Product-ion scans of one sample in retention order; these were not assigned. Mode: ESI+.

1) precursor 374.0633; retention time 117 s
82.050 4
90.977 14
96.922 5
98.985 100
174.993 22
176.990 10
184.832 5
250.999 7
252.997 17
329.004 14

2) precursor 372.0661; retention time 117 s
90.977 6
98.985 100
101.061 6
122.042 5
129.055 5
174.992 40
251.001 21
256.150 5
325.874 9

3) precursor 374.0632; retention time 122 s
90.977 13
95.029 5
98.985 100
174.992 22
176.990 7
243.154 5
251.000 8
252.997 16
299.876 5
329.006 10

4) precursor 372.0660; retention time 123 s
90.977 5
98.985 100
129.054 9
174.992 34
251.000 20
325.874 5
327.010 9

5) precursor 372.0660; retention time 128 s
98.985 100
111.044 6
129.055 8
174.992 28
251.000 25
305.052 5
306.364 5
327.006 9

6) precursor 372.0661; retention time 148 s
90.977 7
93.079 4
98.985 100
162.998 5
174.992 46
251.000 21
327.008 7

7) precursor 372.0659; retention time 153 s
90.977 8
98.985 100
117.993 4
147.065 6
174.992 39
251.000 18
327.005 6
356.144 5

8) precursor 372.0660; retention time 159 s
84.017 4
90.977 9
98.985 100
155.112 5
174.992 40
251.001 24
258.895 7
327.009 13

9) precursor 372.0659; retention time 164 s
90.977 13
98.985 100
111.045 5
148.068 5
174.992 29
199.217 4
251.000 25
295.167 5
325.876 5
327.009 9

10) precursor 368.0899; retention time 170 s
185.001 9
211.016 6
257.021 6
281.058 8
283.074 46
297.052 17
299.069 57
301.085 56
327.064 100
345.074 81

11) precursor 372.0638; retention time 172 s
90.977 7
98.985 100
173.961 9
174.992 42
225.967 9
251.000 21
269.994 33
327.008 7
331.061 6
344.067 7

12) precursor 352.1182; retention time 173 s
84.960 31
102.970 5
113.067 4
265.087 5
283.096 27
301.107 66
311.092 23
319.117 13
329.102 100
347.111 20

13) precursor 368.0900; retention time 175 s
257.021 4
281.058 11
283.074 29
297.053 10
299.069 77
301.084 41
317.080 8
327.063 100
345.074 57
368.090 4

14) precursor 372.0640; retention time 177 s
90.977 11
98.985 100
129.055 12
130.059 6
174.992 43
251.000 18
258.897 7
269.994 11
301.050 8
327.008 12

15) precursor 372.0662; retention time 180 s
89.060 7
98.985 100
111.045 9
129.054 9
174.992 41
251.000 29
257.885 5
305.065 5
325.873 12
327.009 8

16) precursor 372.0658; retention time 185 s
89.060 5
90.977 6
98.985 100
147.065 5
174.992 28
216.073 5
251.000 19
258.894 5
306.373 5

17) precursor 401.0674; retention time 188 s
286.040 26
289.027 11
291.042 14
304.047 11
314.035 97
316.014 31
318.030 26
332.047 26
360.041 86
378.051 100

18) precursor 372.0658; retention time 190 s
90.977 4
94.109 5
98.985 100
101.060 6
148.067 4
174.992 37
200.122 4
251.000 19
315.257 4
327.007 5

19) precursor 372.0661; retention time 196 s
98.985 100
111.045 6
129.055 5
147.066 7
173.082 8
174.992 40
250.999 28
261.733 5
325.874 5
327.010 9

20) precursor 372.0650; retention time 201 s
90.977 11
98.985 100
174.992 36
201.824 5
250.999 21
327.008 11

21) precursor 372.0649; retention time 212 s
79.893 6
90.978 8
98.985 100
154.074 8
174.992 39
251.001 25
306.348 5
325.872 7
327.008 8
349.082 8

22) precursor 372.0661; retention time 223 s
76.034 4
86.050 5
90.977 5
98.985 100
105.103 5
147.065 7
174.992 36
235.130 6
251.000 21
327.006 10

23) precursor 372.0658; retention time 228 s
90.977 13
98.985 100
118.862 5
129.055 8
172.818 5
173.100 5
174.992 41
248.753 6
251.000 22
327.008 11

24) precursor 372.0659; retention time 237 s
90.977 10
98.985 100
108.149 5
119.033 6
163.862 6
174.991 38
251.001 19
327.009 7
339.928 6

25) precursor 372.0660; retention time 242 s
90.977 8
98.984 100
111.044 7
174.992 45
251.000 29

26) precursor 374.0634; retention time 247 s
86.972 5
90.977 12
98.985 100
125.049 6
174.993 28
176.989 9
252.998 14
329.004 14
351.052 8

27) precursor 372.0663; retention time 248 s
90.977 17
98.985 100
135.872 6
174.992 35
181.023 37
251.000 16
303.103 25
321.113 9
327.006 8
331.098 9

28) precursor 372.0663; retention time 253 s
90.977 10
98.985 100
174.992 35
181.023 7
249.733 5
251.000 20
306.368 6
340.403 6

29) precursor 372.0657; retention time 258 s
77.948 7
85.884 5
90.977 13
98.985 100
129.055 13
147.066 6
174.992 34
251.000 20
325.867 7
327.009 9

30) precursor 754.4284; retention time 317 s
182.135 5
231.081 4
239.048 4
263.295 4
554.316 10
636.314 7
754.428 100

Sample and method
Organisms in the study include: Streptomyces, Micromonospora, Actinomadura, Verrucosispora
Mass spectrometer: Q Exactive
Sample: material: bacterial culture crude extract; strain: PTE-007; extract: ethyl acetate; time: 7 days; method: Q Exactive, C18, positive mode; medium: medium A1
Dataset: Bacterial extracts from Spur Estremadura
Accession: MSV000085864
